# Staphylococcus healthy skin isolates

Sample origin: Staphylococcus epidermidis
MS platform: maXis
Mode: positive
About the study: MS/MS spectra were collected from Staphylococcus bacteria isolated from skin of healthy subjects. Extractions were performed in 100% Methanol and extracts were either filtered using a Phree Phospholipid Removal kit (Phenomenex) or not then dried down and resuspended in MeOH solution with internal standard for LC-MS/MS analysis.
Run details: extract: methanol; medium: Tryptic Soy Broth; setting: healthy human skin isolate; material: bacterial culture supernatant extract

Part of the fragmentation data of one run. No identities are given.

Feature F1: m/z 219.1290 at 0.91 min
166.0626 (100)
110.0719 (97)
90.0552 (67)
202.1052 (67)
157.1319 (51)
184.0990 (47)
116.0739 (36)
156.0781 (29)
86.0930 (25)
144.0811 (21)
162.0959 (17)
116.0314 (16)
175.1188 (15)
179.0595 (15)
177.0728 (14)
207.1138 (14)
178.1444 (14)
98.0255 (13)
202.0764 (13)
139.0854 (12)
175.0822 (12)
138.0627 (11)
159.0896 (11)
129.0890 (11)
95.0659 (11)
127.0784 (11)
136.0748 (10)
177.1088 (10)
197.1022 (10)
186.1368 (10)
207.1582 (9)
172.0110 (9)
217.1022 (9)

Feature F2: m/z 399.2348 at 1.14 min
399.2342 (100)
188.0711 (17)
205.0940 (14)
197.1267 (11)
158.0939 (10)
175.1211 (8)
189.0717 (4)
285.1443 (3)
116.0703 (3)
230.1168 (3)
271.1732 (3)
129.1022 (3)
110.0728 (3)
146.0571 (2)
225.1023 (2)
127.0902 (2)
215.1451 (2)
382.2123 (2)
205.0360 (2)
397.2494 (2)
213.1311 (2)
198.1151 (2)
141.1428 (2)
269.1282 (2)
226.1253 (2)
243.1616 (2)
211.1426 (2)
382.1606 (2)
254.1651 (2)
299.0616 (2)
213.0984 (1)
183.1042 (1)
354.1747 (1)
267.1162 (1)
308.0491 (1)
316.0887 (1)

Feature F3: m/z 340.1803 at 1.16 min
244.1293 (100)
323.1459 (19)
227.1047 (18)
266.1240 (18)
249.0993 (18)
147.0764 (17)
245.1293 (10)
110.0699 (10)
227.0782 (9)
305.1345 (9)
226.1211 (8)
288.1090 (8)
244.1626 (8)
171.1114 (7)
155.0965 (7)
306.1223 (6)
287.1301 (6)
129.1078 (5)
186.0887 (5)
324.1520 (5)
168.0684 (5)
188.0637 (5)
250.0956 (5)
299.1690 (5)
228.1070 (5)
238.1260 (5)
267.1300 (5)
86.0946 (4)
101.0734 (4)

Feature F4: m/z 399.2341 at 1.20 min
399.2339 (100)
205.0986 (15)
197.1284 (12)
175.1203 (10)
188.0715 (7)
158.0939 (6)
206.1013 (3)
229.1175 (2)
271.1756 (2)
116.0684 (2)
148.0579 (2)
198.1276 (2)
187.1067 (2)
285.1610 (1)
226.1570 (1)
225.1279 (1)
146.0704 (1)
382.1869 (1)
183.1113 (1)
263.0478 (1)
230.1186 (1)
357.2055 (1)
189.0755 (1)
157.1139 (1)
382.2138 (1)
355.1962 (1)
156.1136 (1)
366.1624 (1)
201.0945 (1)
312.2314 (1)
86.0995 (1)
384.2227 (1)
389.6849 (1)
393.1625 (1)
332.1523 (1)
235.0991 (1)

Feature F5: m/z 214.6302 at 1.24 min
130.0528 (100)
157.1335 (69)
84.0427 (43)
185.1119 (42)
86.1021 (38)
147.0663 (36)
173.1204 (29)
166.1234 (25)
172.1116 (25)
213.0790 (24)
170.0787 (24)
158.1289 (23)
195.0740 (23)
115.0814 (20)
213.1234 (19)
187.1209 (18)
110.0739 (10)
211.1208 (5)

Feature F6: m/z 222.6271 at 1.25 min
130.0521 (100)
115.0897 (69)
84.0458 (52)
173.1306 (33)
175.0892 (26)
201.1240 (25)
198.1161 (24)
169.1279 (19)
213.1627 (18)
221.0784 (18)
204.0697 (18)
185.1619 (16)
217.0725 (15)
178.0721 (15)
206.1674 (14)
174.1332 (12)
110.0709 (12)
158.0631 (12)
173.0939 (12)
197.1097 (12)
102.0589 (11)
202.1139 (11)
177.0439 (10)
216.0573 (9)
167.1920 (7)

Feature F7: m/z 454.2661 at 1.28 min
454.2652 (100)
244.1315 (55)
215.1372 (47)
228.1355 (25)
211.1085 (24)
229.1555 (16)
216.1422 (13)
129.1012 (10)
229.1216 (8)
183.1109 (8)
240.1356 (8)
323.1468 (5)
229.0938 (5)
147.0574 (5)
116.0730 (5)
147.0848 (5)
227.1031 (5)
245.0994 (4)
305.1376 (4)
408.2460 (4)
436.1806 (4)
130.0898 (4)
169.1355 (4)
338.1876 (4)
253.1132 (3)
134.0686 (3)
113.1053 (3)
245.1274 (3)
265.1133 (3)
239.1057 (3)
318.1742 (3)
431.1851 (3)
180.0826 (3)
378.1292 (3)
341.1418 (3)
169.1016 (3)

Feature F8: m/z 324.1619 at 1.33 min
272.1353 (100)
229.1570 (80)
183.1480 (79)
255.1098 (44)
322.1989 (36)
245.1223 (34)
244.1645 (32)
175.1147 (31)
213.0928 (31)
212.1055 (25)
289.1747 (25)
120.0823 (23)
315.1244 (23)
103.0627 (22)
104.0526 (22)
170.0458 (22)
195.1035 (22)
214.1207 (21)
278.1109 (21)
98.0584 (21)
201.1679 (21)
273.1366 (21)
292.1652 (21)
163.0711 (20)
166.0533 (20)
136.0773 (20)
264.1740 (20)
270.1324 (20)
192.0754 (19)
205.0993 (19)
269.1374 (19)
301.1594 (18)
305.1336 (18)
272.1637 (17)
177.0860 (17)
285.2777 (17)

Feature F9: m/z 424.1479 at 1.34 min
147.0756 (100)
241.0836 (75)
130.0528 (48)
102.0552 (47)
276.1318 (40)
120.0830 (39)
101.0739 (36)
231.1184 (35)
165.1042 (33)
84.0424 (32)
244.1261 (31)
310.1033 (28)
240.0944 (28)
195.1062 (27)
249.1471 (25)
302.1716 (24)
229.1005 (23)
277.0952 (22)
171.1187 (21)
198.0937 (19)
199.0759 (19)
328.1318 (18)
309.0999 (17)
148.0872 (16)
85.0486 (16)
182.0815 (16)
309.1519 (16)
352.1136 (15)
110.0659 (15)
173.0909 (15)
168.0655 (14)
138.0373 (14)
226.1210 (14)
345.1609 (14)
411.1754 (14)
236.0996 (14)

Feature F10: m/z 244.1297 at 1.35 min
244.1306 (100)
158.0954 (27)
197.1354 (22)
146.0692 (20)
217.1375 (20)
147.1115 (18)
229.1239 (18)
167.0741 (17)
183.1160 (15)
160.0547 (14)
166.0905 (14)
102.0583 (14)
136.0803 (13)
229.0988 (13)
199.1819 (13)
175.1124 (12)
225.1619 (12)
201.1301 (12)
215.9121 (12)
227.1050 (12)
98.0590 (11)
141.0654 (11)
211.1530 (11)
226.1349 (11)
147.0740 (10)
195.1058 (10)
240.1232 (10)
86.0922 (10)
171.0799 (10)
203.9119 (10)
195.0787 (9)
121.0736 (9)
135.9582 (7)

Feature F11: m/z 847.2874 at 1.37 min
847.2881 (100)
807.9995 (43)
244.1287 (26)
328.1175 (16)
603.2286 (13)
749.3056 (13)
474.1871 (13)
276.1209 (12)
310.0948 (10)
444.2444 (10)
582.3120 (9)
456.1687 (9)
439.1496 (9)
282.1114 (8)
405.1655 (8)
583.3370 (8)
259.1118 (8)
299.1263 (8)
426.0788 (8)
345.1481 (8)
229.1487 (8)
442.2634 (7)
428.2486 (7)
411.1750 (7)
311.1106 (6)
655.9686 (6)
590.2856 (6)
714.2734 (6)
602.2323 (6)
421.1375 (5)
447.1931 (5)
277.1421 (5)
241.0776 (5)
246.1090 (5)
400.2228 (5)
452.2395 (5)

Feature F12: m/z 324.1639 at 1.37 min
229.1560 (100)
272.1369 (72)
271.1560 (27)
273.1445 (26)
295.1275 (24)
195.0908 (23)
322.6600 (22)
244.1538 (22)
112.0834 (19)
116.0749 (18)
115.1014 (16)
183.1550 (16)
211.0868 (15)
208.0864 (14)
233.1207 (14)
296.1319 (14)
96.0620 (14)
169.0897 (14)
235.0838 (14)
226.1154 (13)
251.1472 (13)
265.1214 (13)
280.1465 (13)
297.1623 (13)
203.0885 (13)
211.1361 (13)
182.1041 (13)
269.1700 (13)
300.1793 (13)
167.0824 (12)
193.0694 (12)
117.0761 (12)
166.0853 (12)
171.1140 (12)
231.1087 (12)
238.1295 (12)

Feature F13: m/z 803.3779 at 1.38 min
803.3754 (100)
444.2432 (32)
472.2447 (18)
332.1426 (18)
244.1340 (17)
445.2406 (11)
473.2443 (11)
582.3262 (10)
185.0947 (9)
373.1752 (9)
355.1638 (8)
428.2468 (7)
333.1532 (6)
427.2174 (5)
474.2389 (5)
520.2320 (5)
215.1042 (5)
504.2553 (5)
575.3061 (5)
235.0949 (4)
350.1692 (4)
332.1019 (4)
588.3098 (4)
656.2997 (4)
309.1618 (4)
578.2546 (4)
431.2174 (4)
229.1285 (4)
187.1160 (4)
240.1412 (4)
298.1781 (4)
300.0853 (4)
574.2559 (4)
284.1683 (4)
222.1245 (3)
454.2265 (3)

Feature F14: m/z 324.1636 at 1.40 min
272.1349 (100)
229.1409 (51)
273.1336 (36)
213.0892 (28)
229.0999 (26)
301.1570 (26)
129.1038 (26)
200.1511 (20)
251.0958 (20)
257.1158 (19)
230.1550 (19)
182.0878 (19)
183.1582 (18)
179.0549 (18)
110.0765 (17)
255.0992 (17)
235.1037 (16)
285.2837 (16)
122.0730 (16)
166.0611 (16)
173.1316 (16)
274.1135 (16)
164.0942 (16)
314.6613 (16)
155.0925 (15)
260.1093 (14)
245.1241 (14)
180.0918 (14)
275.0804 (14)
182.0304 (14)
148.0540 (13)
86.0874 (13)
185.0854 (13)
239.1250 (13)
265.1596 (13)
189.0868 (13)

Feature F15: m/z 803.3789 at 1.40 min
803.3810 (100)
472.2321 (30)
332.1488 (20)
444.2392 (20)
244.1274 (18)
373.1696 (9)
258.1460 (9)
582.3137 (7)
428.2644 (7)
455.2139 (7)
573.2834 (6)
445.2546 (6)
298.1790 (5)
357.1499 (5)
473.2397 (5)
454.2393 (5)
432.2147 (5)
574.2833 (4)
240.1308 (4)
243.1080 (4)
431.2178 (4)
310.1310 (4)
327.1634 (4)
786.3788 (4)
801.3073 (4)
414.2403 (3)
295.1167 (3)
570.2704 (3)
215.1379 (3)
187.1115 (3)
239.1214 (3)
356.2020 (3)
328.1719 (3)
356.1392 (3)
235.0838 (3)
376.2038 (3)

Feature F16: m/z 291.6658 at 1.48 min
240.1346 (100)
215.1388 (76)
129.1012 (45)
247.1046 (39)
212.1046 (32)
118.0794 (26)
283.1500 (24)
254.1535 (24)
84.0444 (23)
240.0936 (21)
136.0756 (21)
241.1491 (21)
226.1385 (20)
165.1401 (19)
201.1095 (19)
222.1168 (19)
247.1587 (18)
129.0703 (17)
244.1429 (16)
130.1108 (15)
173.1093 (15)
156.0771 (15)
250.1143 (14)
241.1013 (14)
240.0320 (14)
278.1924 (14)
182.0288 (13)
245.1399 (12)
95.0597 (12)
164.0800 (12)
251.1092 (11)
269.1875 (11)
150.0617 (11)
290.1151 (11)
183.0915 (11)
130.0616 (11)

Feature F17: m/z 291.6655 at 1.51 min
132.0682 (100)
215.1382 (95)
129.1030 (90)
247.1060 (88)
245.1486 (83)
240.1314 (78)
166.0822 (77)
228.1554 (71)
158.0466 (66)
129.0804 (62)
239.1537 (60)
201.0907 (59)
251.1430 (58)
102.0549 (55)
118.0849 (54)
240.0832 (54)
134.0692 (53)
84.0823 (50)
158.1198 (50)
241.1344 (50)
162.0675 (49)
251.1138 (45)
106.0467 (44)
219.1555 (44)
86.0960 (42)
226.1166 (41)
188.1189 (40)
145.0670 (40)
233.1142 (40)
137.1120 (39)
249.1644 (39)
90.0577 (38)
101.0579 (38)
254.1580 (38)
241.0849 (37)
110.0961 (35)

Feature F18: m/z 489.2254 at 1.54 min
229.1544 (100)
203.1038 (40)
244.1667 (33)
263.0750 (25)
147.0781 (25)
231.0959 (24)
182.0457 (22)
230.1564 (22)
229.1214 (18)
262.1437 (16)
244.1294 (15)
245.0773 (14)
487.2602 (12)
199.0757 (12)
489.2258 (11)
486.2450 (10)
486.2731 (10)
245.1127 (10)
263.1380 (9)
217.0817 (8)
230.1211 (8)
260.1565 (8)
258.1174 (7)
217.1311 (7)
342.2060 (7)
373.1755 (7)
261.1424 (7)
213.0847 (7)
375.1795 (7)
357.1730 (7)
243.1355 (6)
473.2124 (6)
147.1173 (6)
197.1349 (6)
101.0235 (5)
242.1453 (5)

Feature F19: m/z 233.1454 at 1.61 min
166.0617 (100)
233.1446 (80)
223.1517 (73)
110.0747 (67)
207.1131 (50)
116.0732 (49)
187.1446 (39)
166.0416 (38)
162.0913 (34)
156.0762 (32)
98.0583 (31)
120.0826 (31)
229.1536 (26)
93.0433 (25)
178.1309 (25)
156.0984 (24)
224.1556 (23)
194.0949 (23)
175.1067 (22)
188.0720 (22)
186.0586 (21)
189.0304 (21)
130.0990 (21)
205.0942 (21)
215.1156 (20)
214.0525 (20)
215.1463 (20)
134.0035 (18)
159.0410 (16)
198.1103 (15)
190.1302 (8)

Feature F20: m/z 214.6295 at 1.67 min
130.0521 (100)
185.1276 (25)
84.0444 (24)
157.1326 (19)
115.0868 (18)
131.0543 (8)
169.1339 (7)
166.1215 (7)
199.1112 (7)
101.0752 (7)
147.0802 (7)
168.0841 (5)
206.1138 (4)
84.0813 (4)

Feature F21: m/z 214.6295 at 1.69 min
130.0501 (100)
185.1270 (38)
157.1380 (22)
115.0888 (19)
213.1236 (14)
84.0465 (13)
86.0961 (13)
153.1081 (11)
169.0992 (11)
187.1459 (11)
192.1089 (10)
197.1290 (10)
101.0748 (10)
143.1179 (10)
114.0536 (9)
147.0754 (9)
186.1048 (9)
212.1410 (8)
140.0481 (8)
80.9675 (8)
174.0797 (7)
131.0393 (7)
183.1587 (7)
194.1223 (7)
117.0918 (7)
179.1344 (6)
181.0952 (6)
110.0712 (6)
116.0743 (6)
169.1404 (6)
102.0580 (6)
170.1369 (6)
168.0676 (5)
168.1013 (5)
167.0088 (4)

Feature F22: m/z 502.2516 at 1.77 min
187.1090 (100)
502.2504 (36)
344.1821 (34)
227.1031 (14)
500.2754 (12)
244.1285 (11)
316.1558 (9)
188.1110 (9)
199.1055 (7)
217.0802 (7)
244.0928 (6)
298.1406 (5)
229.1203 (5)

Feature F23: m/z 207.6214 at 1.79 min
130.0524 (100)
143.1182 (44)
115.0900 (38)
131.0558 (20)
102.0572 (14)
84.0400 (13)
147.0794 (13)
199.1118 (11)
166.1262 (11)
183.1537 (7)
86.0948 (7)
184.1242 (7)
189.0658 (7)
130.0003 (6)
206.0503 (6)
187.0601 (6)
171.0924 (6)
101.0654 (5)
206.0957 (5)
179.1465 (5)

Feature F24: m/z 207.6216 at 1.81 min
130.0509 (100)
206.0543 (42)
115.0911 (38)
189.0655 (33)
171.1004 (27)
143.1163 (25)
130.0181 (25)
84.0425 (24)
115.0458 (22)
172.1123 (22)
181.1323 (21)
102.0580 (18)
162.0980 (17)
85.0261 (17)
163.0268 (17)
183.1517 (15)
132.0779 (12)
167.1179 (12)
199.0860 (12)
131.0454 (11)
121.0811 (9)
190.0629 (8)
206.0988 (8)

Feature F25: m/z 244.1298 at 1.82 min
244.1270 (100)
86.1009 (16)
129.1073 (15)
130.0847 (14)
201.1299 (13)
226.1409 (11)
101.1064 (10)
112.0895 (10)
199.0873 (9)
155.1279 (9)
197.1640 (9)
156.0816 (8)
211.1312 (8)
227.1038 (8)
199.1171 (8)
209.0464 (8)
84.0797 (8)
102.0522 (8)
130.0526 (8)
190.0844 (8)
209.0772 (7)
241.1488 (7)
227.1224 (7)
116.0886 (7)
171.1224 (7)
98.0633 (6)
159.0788 (6)
206.1350 (6)
187.1040 (6)
212.1392 (6)
175.1228 (6)
226.0837 (6)

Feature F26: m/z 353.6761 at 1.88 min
175.0905 (100)
203.0851 (59)
260.1975 (49)
245.0769 (35)
127.0829 (34)
235.1082 (34)
130.0847 (24)
147.1110 (17)
244.1657 (16)
104.0553 (16)
187.0717 (16)
110.0705 (14)
263.1061 (13)
244.1288 (11)
236.1134 (11)
189.0961 (10)
173.1052 (10)
261.2028 (10)
187.1102 (9)
120.0814 (9)
231.1019 (9)
159.0750 (9)
305.1501 (9)
201.1193 (9)
204.0904 (9)
211.1387 (9)
129.1047 (8)
176.1017 (8)
177.0859 (8)
115.0489 (8)
208.0768 (8)
185.1252 (8)
229.1026 (7)
239.1053 (7)
113.0774 (7)
130.0510 (7)

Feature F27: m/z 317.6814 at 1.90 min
244.1304 (100)
244.1660 (66)
136.0760 (66)
300.1710 (58)
317.6825 (52)
129.1031 (47)
227.1113 (45)
286.1665 (43)
147.0773 (32)
292.1662 (29)
256.1675 (26)
255.1135 (26)
309.1640 (18)
245.1319 (16)
181.0967 (15)
301.1750 (14)
217.1361 (13)
264.1414 (12)
226.1550 (10)
130.0499 (10)
228.1144 (10)
245.1669 (10)
116.0735 (10)
245.0911 (10)
147.1129 (9)
148.0618 (9)
91.0542 (9)
247.1489 (8)
275.1388 (8)
84.0448 (7)
119.0505 (7)
197.1294 (7)
293.1660 (7)
295.1758 (6)
254.1462 (6)
226.1179 (6)

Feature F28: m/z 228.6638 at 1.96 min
116.0713 (100)
129.1027 (31)
197.1678 (24)
84.0786 (18)
183.1444 (17)
210.1578 (16)
101.1104 (15)
200.1775 (11)
211.1275 (9)
227.1374 (9)
226.1669 (8)
185.1714 (8)
211.1084 (8)
94.0692 (8)
164.1249 (7)
159.1175 (7)
183.1042 (6)
84.0477 (6)
130.0506 (5)
213.1512 (5)
139.0548 (5)
117.0738 (5)
193.1422 (5)
227.0787 (4)
195.1513 (4)
211.0497 (4)

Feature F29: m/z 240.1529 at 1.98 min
86.0972 (100)
156.0776 (80)
110.0722 (62)
166.0537 (52)
235.1186 (48)
199.1801 (45)
234.1294 (24)
225.1297 (16)
116.0771 (16)
236.1224 (15)
223.1576 (15)
211.1210 (12)
200.1796 (12)
83.0880 (11)
192.0253 (11)
227.1824 (11)
84.0829 (10)
209.1720 (10)
86.0575 (9)
240.1532 (9)
138.0708 (9)
224.1521 (8)
96.0834 (8)
223.0609 (8)
162.1072 (8)
190.1329 (8)
157.1048 (8)
140.1093 (7)
207.1231 (7)
179.1328 (6)
185.1691 (6)
130.1078 (6)
190.0807 (6)
190.0995 (6)

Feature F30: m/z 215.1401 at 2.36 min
215.1402 (100)
197.1244 (13)
129.1045 (10)
126.4890 (5)

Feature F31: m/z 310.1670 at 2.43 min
104.0525 (100)
244.1640 (48)
245.1296 (9)
279.1196 (9)
130.0522 (8)
251.1235 (8)
226.1569 (8)
147.0786 (8)
217.1284 (8)
147.1137 (7)
310.1709 (7)
86.0983 (6)
300.1674 (6)
213.1425 (5)
101.0714 (5)
106.0512 (5)
229.1583 (5)
102.0565 (5)
84.0438 (4)
117.0712 (4)
118.0875 (4)
120.0798 (4)
136.0816 (4)
116.0707 (4)
187.1074 (4)
229.1044 (4)

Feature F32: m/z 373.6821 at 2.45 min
244.1672 (100)
259.0753 (52)
167.0816 (26)
217.1368 (23)
171.1141 (23)
132.1049 (22)
86.0973 (20)
195.0776 (18)
245.1662 (15)
284.1927 (14)
143.1178 (14)
215.1396 (13)
264.1297 (11)
233.1297 (11)
261.0744 (10)
243.1404 (9)
315.1743 (9)
241.0821 (8)
197.1311 (8)
120.0764 (8)
268.1347 (8)
255.1436 (8)
187.1094 (8)
356.1236 (7)
241.0964 (7)
147.0632 (7)
226.1198 (7)
356.2159 (7)
181.0977 (6)
147.0818 (6)
147.1140 (6)
245.1397 (6)
199.1840 (6)
173.1243 (6)
234.1264 (5)
245.1016 (5)

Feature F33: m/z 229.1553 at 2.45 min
229.1534 (100)
181.0979 (42)
182.0998 (14)
154.0694 (7)
157.1346 (6)
109.0778 (6)
155.0706 (5)
212.1192 (5)
86.0973 (5)
186.0365 (5)
199.0772 (4)
104.0512 (4)
169.0997 (4)
227.0833 (4)
183.1286 (3)

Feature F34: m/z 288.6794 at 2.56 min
116.0711 (100)
251.1498 (64)
110.0721 (64)
223.1559 (45)
178.1336 (18)
252.1540 (10)
117.0727 (8)
183.1537 (7)
206.1297 (6)
86.1002 (5)

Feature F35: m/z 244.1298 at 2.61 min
225.1108 (100)
227.0410 (100)
147.0781 (96)
169.1353 (93)
227.1062 (80)
217.0730 (73)
213.0777 (62)

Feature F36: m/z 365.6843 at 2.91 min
244.1658 (100)
167.0817 (70)
217.1320 (23)
243.0794 (23)
215.0853 (20)
340.1319 (17)
245.1617 (16)
229.1560 (15)
245.1255 (12)
226.1554 (10)
147.1123 (8)
168.0858 (7)
129.1056 (5)
130.0868 (5)

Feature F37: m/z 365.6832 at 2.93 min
244.1649 (100)
229.1573 (31)
167.0809 (29)
217.1320 (26)
116.0698 (22)
264.1650 (17)
215.0794 (15)
340.1316 (15)
335.1805 (15)
129.1053 (14)
147.1200 (14)
120.0738 (13)
243.0754 (13)
86.0743 (11)
297.2053 (11)
200.1184 (11)
215.1407 (11)
277.1078 (10)
293.1802 (10)
243.1019 (10)
245.1095 (10)
231.1585 (10)
169.1017 (9)
363.2019 (9)
247.0333 (9)
227.1671 (9)
261.1394 (9)
198.1087 (9)
218.1241 (9)
211.1142 (8)
221.1089 (8)
242.1539 (8)
121.0871 (8)
132.0866 (8)
189.0747 (8)
289.1302 (8)

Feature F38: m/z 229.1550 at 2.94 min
229.1586 (100)
116.0651 (26)
188.0613 (15)
183.1506 (11)

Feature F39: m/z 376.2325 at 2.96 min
244.1321 (100)
229.1541 (67)
171.1485 (31)
199.1451 (28)
147.0741 (27)
169.1321 (25)
230.1559 (24)
245.1321 (24)
116.0719 (23)
312.2313 (16)
185.1581 (15)
120.0855 (13)
197.1376 (13)
183.1502 (13)
296.1876 (13)
244.1720 (13)
167.0815 (12)
309.1711 (11)
117.0762 (11)
170.1373 (11)
212.1438 (10)
217.1334 (10)
86.0985 (10)
227.1054 (10)
196.0741 (9)
223.1535 (9)
166.0902 (9)
338.2107 (9)
374.1924 (9)
212.1041 (8)
133.1046 (8)
211.1472 (8)
293.1802 (8)
197.0633 (8)
235.0729 (8)
235.1194 (8)

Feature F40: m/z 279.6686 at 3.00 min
120.0817 (100)
166.0863 (59)
199.1472 (56)
171.1492 (47)
263.1382 (19)
197.1297 (13)
169.1341 (12)
183.1360 (10)
121.0842 (9)
180.1046 (8)
167.1169 (8)
200.1442 (8)
167.0891 (7)
103.0557 (6)
195.1107 (6)
168.0929 (5)
132.1010 (5)
182.1212 (5)
172.1564 (4)
198.1295 (4)
